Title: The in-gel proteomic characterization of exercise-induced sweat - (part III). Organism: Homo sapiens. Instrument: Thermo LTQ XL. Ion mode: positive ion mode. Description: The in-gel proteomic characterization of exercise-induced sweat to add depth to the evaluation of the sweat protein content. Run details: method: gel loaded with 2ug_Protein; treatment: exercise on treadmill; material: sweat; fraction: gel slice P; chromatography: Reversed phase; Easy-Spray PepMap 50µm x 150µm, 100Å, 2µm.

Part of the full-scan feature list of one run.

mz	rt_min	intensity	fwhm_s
1891.704	11.61	1.8e4	55
541.918	11.61	1.8e4	337
1084.790	11.61	1.7e4	93
360.027	11.61	1.4e4	212
1228.866	11.61	1.3e4	86
1360.872	11.75	7.5e4	124
1869.712	11.75	7.2e4	291
940.903	11.75	6.5e4	101
1604.714	11.75	4.7e4	306
1611.831	11.75	3.9e4	85
1365.827	11.75	3.3e4	70
1364.842	11.75	2.6e4	62
1926.740	11.75	2.4e4	252
580.958	11.75	1.3e4	85
671.935	11.88	7.8e4	124
1041.841	11.88	7.5e4	101
941.886	11.88	7.1e4	108
1750.766	11.88	5.3e4	283
1089.934	11.88	4.8e4	93
1090.916	11.88	4.7e4	93
1485.766	11.88	4.3e4	291
1881.788	11.88	3.4e4	86
426.921	11.88	3.3e4	314
1866.763	11.88	2.7e4	220
1482.809	11.88	2.5e4	70
1886.748	11.88	2.5e4	85
1785.806	11.88	2.4e4	157
1462.818	11.88	2.1e4	108
1520.803	11.88	1.9e4	78
814.839	11.88	1.5e4	101
1359.888	11.88	1.5e4	77
1615.742	11.88	1.3e4	39
998.826	11.88	1.3e4	85
1754.749	11.88	1.3e4	46
1215.812	12.01	7.8e4	140
945.858	12.01	7.1e4	101
922.892	12.01	6.2e4	85
1616.788	12.01	5.6e4	101
1072.905	12.01	4.1e4	85
1346.833	12.01	3.5e4	93
522.903	12.01	2.9e4	164
963.868	12.01	2.2e4	139
808.899	12.01	2.1e4	85
1005.836	12.01	2.1e4	276
694.950	12.01	2.0e4	298
1095.871	12.01	2.0e4	132
734.892	12.01	1.9e4	259
790.901	12.01	1.7e4	69
1609.776	12.01	1.6e4	70
1168.795	12.01	1.5e4	77
1093.828	12.01	1.5e4	77
962.883	12.01	1.4e4	62
698.949	12.01	1.4e4	93
1094.888	12.14	7.7e4	70
927.848	12.14	7.4e4	108
676.889	12.14	6.8e4	124
693.916	12.14	6.0e4	100
1076.878	12.14	4.5e4	85
924.851	12.14	4.5e4	132
1036.886	12.14	4.4e4	78
826.910	12.14	4.1e4	93
1341.877	12.14	3.7e4	108
834.846	12.14	3.5e4	100
544.885	12.14	3.5e4	108
831.865	12.14	3.5e4	108
958.913	12.14	3.4e4	70
1071.923	12.14	2.9e4	93
980.817	12.14	2.7e4	171
1116.873	12.14	2.4e4	85
1573.755	12.14	2.1e4	70
807.904	12.14	1.9e4	116
464.938	12.14	1.9e4	101
1214.828	12.14	1.9e4	77
979.833	12.14	1.7e4	93
742.880	12.14	1.7e4	92
1477.775	12.14	1.6e4	46
1749.788	12.14	1.5e4	101
694.902	12.14	1.4e4	70
1220.765	12.14	1.3e4	69
1395.797	12.14	1.3e4	61
1345.779	12.14	1.3e4	85
1101.813	12.14	1.2e4	101
1116.794	12.14	1.1e4	154
802.946	12.14	1.1e4	38
1561.768	12.14	1.1e4	92
920.917	12.27	7.5e4	77
579.923	12.27	7.2e4	108
446.928	12.27	4.5e4	321
350.946	12.27	3.2e4	299
1019.859	12.27	3.1e4	70
1081.833	12.27	3.0e4	116
561.912	12.27	2.9e4	62
580.908	12.27	2.2e4	116
1104.802	12.27	2.2e4	124
1077.860	12.27	2.1e4	77
1256.861	12.27	1.8e4	69
681.862	12.27	1.8e4	133
828.829	12.27	1.7e4	136
1100.826	12.27	1.6e4	108
1502.799	12.27	1.5e4	69
1121.829	12.27	1.5e4	116
1425.791	12.27	1.4e4	38
1239.767	12.27	1.4e4	54
1235.818	12.27	1.4e4	54
969.827	12.27	1.4e4	131
905.864	12.27	1.4e4	85
847.900	12.27	1.3e4	93
1264.781	12.27	1.3e4	39
888.808	12.27	1.1e4	46
370.952	12.27	1.1e4	46
915.961	12.39	6.0e4	77
950.812	12.39	5.0e4	93
687.976	12.39	5.0e4	85
443.948	12.39	4.6e4	116
352.942	12.39	3.9e4	148
849.876	12.39	2.5e4	155
699.905	12.39	2.2e4	187
1125.842	12.39	2.1e4	54
674.842	12.39	1.9e4	62
842.867	12.39	1.8e4	139
994.822	12.39	1.7e4	77
1614.732	12.39	1.6e4	62
997.845	12.39	1.6e4	124
691.879	12.39	1.5e4	77
1531.774	12.39	1.4e4	92
688.961	12.39	1.4e4	77
659.880	12.39	1.3e4	166
576.962	12.39	1.1e4	62
1126.775	12.39	9.0e3	61
925.872	12.52	5.0e4	116
692.854	12.52	4.5e4	131
1130.800	12.52	2.1e4	92
445.944	12.52	1.8e4	93
1098.783	12.52	1.4e4	53
917.957	12.52	1.4e4	69
856.873	12.52	1.3e4	68
1142.870	12.52	1.3e4	84
1772.768	12.52	1.2e4	31
1034.815	12.52	1.2e4	46
1526.822	12.52	1.1e4	54
964.803	12.52	1.1e4	91
1118.788	12.52	9.8e3	53
468.909	12.65	2.9e4	123
794.853	12.65	2.7e4	123
990.807	12.65	1.6e4	107
563.900	12.65	1.5e4	116
682.842	12.65	1.5e4	53
1105.796	12.65	1.2e4	61
724.870	12.65	1.1e4	61
1304.773	12.65	1.1e4	46
986.910	12.65	1.0e4	46
957.784	12.65	9.6e3	68
1086.788	12.77	3.1e4	106
860.844	12.77	2.8e4	114
1261.818	12.77	2.7e4	77
584.878	12.77	1.8e4	131
760.892	12.77	1.7e4	83
855.889	12.77	1.6e4	77
1046.793	12.77	1.6e4	92
1266.775	12.77	1.5e4	69
471.943	12.77	1.5e4	118
838.861	12.77	1.4e4	99
400.995	12.77	1.2e4	61
1224.745	12.77	1.1e4	123
696.831	12.77	1.1e4	116
741.897	12.77	1.1e4	53
816.835	12.90	3.2e4	133
1088.770	12.90	2.1e4	119
852.858	12.90	1.2e4	46
810.817	12.90	1.1e4	96
764.861	12.90	9.6e3	46
900.839	13.03	1.2e4	61
732.845	13.03	9.8e3	83
418.994	13.16	6.7e3	61
858.806	13.28	1.3e4	38
734.843	13.28	9.7e3	79
818.815	13.41	1.4e4	70
462.892	13.41	1.1e4	107
714.835	13.41	1.0e4	82
586.874	13.53	1.7e4	157
489.053	13.53	7.9e3	88
598.867	13.66	2.0e4	104
954.789	13.66	1.9e4	104
684.838	13.66	1.5e4	111
506.887	13.66	1.0e4	47
581.919	13.78	1.3e4	110
946.793	13.90	1.7e4	65
617.907	13.90	1.1e4	40
526.880	13.94	2.4e4	111
662.855	13.94	1.9e4	134
782.801	13.94	1.3e4	55
521.925	13.94	1.2e4	135
814.794	13.94	1.1e4	59
678.820	13.94	9.6e3	77
559.937	14.02	1.0e4	90
657.900	14.10	1.9e4	141
660.876	14.10	1.2e4	27
584.877	14.10	9.7e3	25
682.843	14.10	8.6e3	32
577.124	14.20	1.0e4	39
612.873	14.20	6.5e3	22
523.904	14.44	1.6e4	111
564.892	14.44	1.1e4	84
889.293	14.76	4.6e4	42
525.332	14.76	3.8e4	85
661.306	14.76	2.9e4	75
430.087	14.76	1.8e4	270
1023.270	14.76	1.7e4	62
361.024	14.76	1.1e4	49
775.300	14.89	6.5e4	67
639.325	14.89	6.1e4	75
675.296	14.89	3.7e4	56
681.313	14.89	2.7e4	75
659.332	14.89	2.2e4	48
753.318	15.01	7.0e4	72
662.309	15.01	2.9e4	55
621.320	15.01	2.6e4	97
911.274	15.01	2.4e4	72
406.867	15.13	5.8e4	118
653.313	15.13	2.4e4	67
357.065	15.13	1.6e4	294
388.291	15.25	4.4e4	65
710.379	15.37	5.8e4	94
411.539	15.37	2.6e4	85
617.353	15.48	3.4e4	118
846.312	15.48	2.5e4	98
558.396	15.48	2.3e4	79
480.233	15.48	2.2e4	43
596.374	15.61	2.7e4	91
771.334	15.61	1.7e4	100
664.765	15.73	3.3e4	83
437.528	15.73	3.0e4	56
746.308	15.73	2.4e4	91
614.353	15.73	1.9e4	50
354.833	15.85	7.9e4	70
730.344	15.85	4.1e4	124
407.201	15.85	4.0e4	111
656.801	15.85	3.7e4	122
626.305	15.85	3.6e4	84
555.359	15.85	3.5e4	138
960.304	15.85	3.5e4	99
610.331	15.85	3.0e4	145
543.725	15.85	2.5e4	70
532.248	15.97	6.0e4	150
724.326	15.97	5.2e4	91
708.361	15.97	3.7e4	105
533.212	16.09	4.7e4	144
359.505	16.09	4.4e4	113
541.234	16.09	4.0e4	163
694.310	16.09	3.6e4	98
575.395	16.09	3.5e4	124
653.773	16.09	3.4e4	96
442.276	16.09	3.3e4	81
714.313	16.09	2.8e4	112
716.289	16.09	2.2e4	64
374.238	16.09	1.5e4	43
670.352	16.20	5.1e4	48
585.262	16.20	3.5e4	27
661.270	16.20	3.2e4	109
629.407	16.20	2.9e4	63
584.760	16.20	2.7e4	90
649.809	16.20	2.3e4	49
1306.543	16.20	2.3e4	82
610.297	16.20	1.5e4	41
773.423	16.31	6.1e4	123
515.224	16.31	5.3e4	109
1181.526	16.31	4.6e4	116
432.871	16.31	4.4e4	76
1084.465	16.31	3.3e4	109
499.250	16.31	2.2e4	41
543.269	16.31	2.2e4	109
542.297	16.42	5.2e4	75
692.332	16.42	5.2e4	109
402.281	16.42	5.1e4	97
753.421	16.42	5.0e4	95
1076.499	16.42	3.8e4	109
1189.491	16.42	3.5e4	118
563.276	16.42	3.1e4	122
494.246	16.53	7.1e4	69
767.406	16.53	6.5e4	116
714.424	16.53	3.5e4	130
401.208	16.53	2.2e4	74
507.257	16.65	5.5e4	136
538.753	16.65	4.9e4	138
1304.566	16.65	4.4e4	102
414.245	16.65	3.7e4	109
1186.487	16.65	3.7e4	82
434.525	16.65	3.0e4	27
637.309	16.65	2.4e4	98
544.355	16.76	7.1e4	190
365.735	16.76	4.9e4	67
606.242	16.76	3.4e4	136
1301.563	16.87	5.0e4	73
515.350	16.98	6.3e4	112
385.218	16.98	4.1e4	154
572.353	16.98	3.5e4	86
432.270	16.98	2.8e4	53
394.138	16.98	2.6e4	129
597.707	16.98	2.3e4	53
613.283	17.08	7.4e4	67
1170.449	17.08	7.0e4	129
439.271	17.08	6.5e4	105
390.197	17.08	4.4e4	115
604.266	17.08	3.8e4	122
767.272	17.19	7.4e4	117
902.456	17.19	6.5e4	124
853.474	17.19	5.8e4	89
1186.404	17.19	3.7e4	27
739.235	17.19	3.0e4	101
538.209	17.19	2.3e4	67
460.249	17.30	8.2e4	110
645.274	17.30	7.4e4	100
1020.464	17.30	4.7e4	120
433.206	17.30	4.3e4	107
534.227	17.30	2.9e4	59
1129.485	17.43	7.9e4	80
509.726	17.43	4.4e4	101
527.228	17.43	4.4e4	80
554.740	17.43	4.3e4	168
1273.551	17.43	3.4e4	77
686.380	17.43	3.4e4	60
554.236	17.43	2.9e4	87
581.744	17.43	2.7e4	60
460.148	17.43	2.5e4	40
357.065	17.43	1.8e4	53
733.351	17.53	6.9e4	90
1142.509	17.53	6.5e4	126
763.289	17.53	5.9e4	77
575.723	17.53	5.8e4	110
1151.442	17.53	5.5e4	110
458.197	17.53	5.1e4	122
1164.422	17.53	4.6e4	147
645.238	17.53	3.9e4	219
1168.447	17.53	3.9e4	47
1191.400	17.53	3.0e4	27
559.292	17.64	7.3e4	98
574.507	17.64	5.9e4	21
530.327	17.64	4.7e4	173
577.250	17.64	4.6e4	100
1171.454	17.64	4.4e4	79
1192.431	17.64	4.4e4	88
848.378	17.64	4.3e4	141
673.285	17.64	3.7e4	101
589.292	17.76	7.5e4	160
761.315	17.76	7.2e4	161
1173.427	17.76	4.0e4	104
415.035	17.76	3.8e4	58
477.174	17.76	2.5e4	48
625.323	17.87	6.4e4	135
1169.410	17.87	3.3e4	40
839.281	17.87	3.1e4	74
645.777	18.00	8.0e4	37
741.308	18.00	7.0e4	205
639.310	18.00	5.6e4	154
391.127	18.00	5.1e4	167
403.229	18.09	6.3e4	66
783.297	18.09	3.9e4	115
359.179	18.17	8.1e4	126
350.174	18.17	7.8e4	80
1107.629	18.17	7.6e4	34
575.643	18.17	7.0e4	23
1083.672	18.17	6.5e4	23
577.288	18.17	6.5e4	40
751.383	18.17	4.6e4	126
374.239	18.17	4.6e4	84
667.266	18.17	3.8e4	88
604.373	18.17	2.9e4	153
534.729	18.26	8.0e4	34
425.236	18.26	4.7e4	53
705.269	18.26	3.7e4	111
531.304	18.37	6.9e4	74
588.369	18.37	6.6e4	58
585.268	18.37	4.8e4	125
596.272	18.37	4.3e4	126
432.265	18.37	2.5e4	41
359.680	18.48	3.5e4	45
1046.460	18.57	5.3e4	30
669.354	18.57	5.0e4	208
357.176	18.57	4.6e4	37
1207.730	18.57	4.3e4	51
485.270	18.57	4.3e4	117
628.272	18.57	3.2e4	51
558.322	18.66	8.1e4	48
576.246	18.66	7.7e4	45
1569.715	18.66	7.5e4	23
400.254	18.66	6.2e4	51
414.208	18.66	6.1e4	36
785.360	18.66	6.1e4	69
910.471	18.66	6.0e4	64
755.297	18.66	6.0e4	154
355.160	18.66	5.6e4	32
543.276	18.66	5.4e4	76
676.348	18.66	4.5e4	45
354.176	18.66	4.1e4	82
1549.741	18.66	3.9e4	81
401.238	18.66	3.7e4	111
428.249	18.66	3.5e4	35
654.306	18.66	3.4e4	126
789.350	18.66	3.3e4	111
598.296	18.66	2.9e4	68
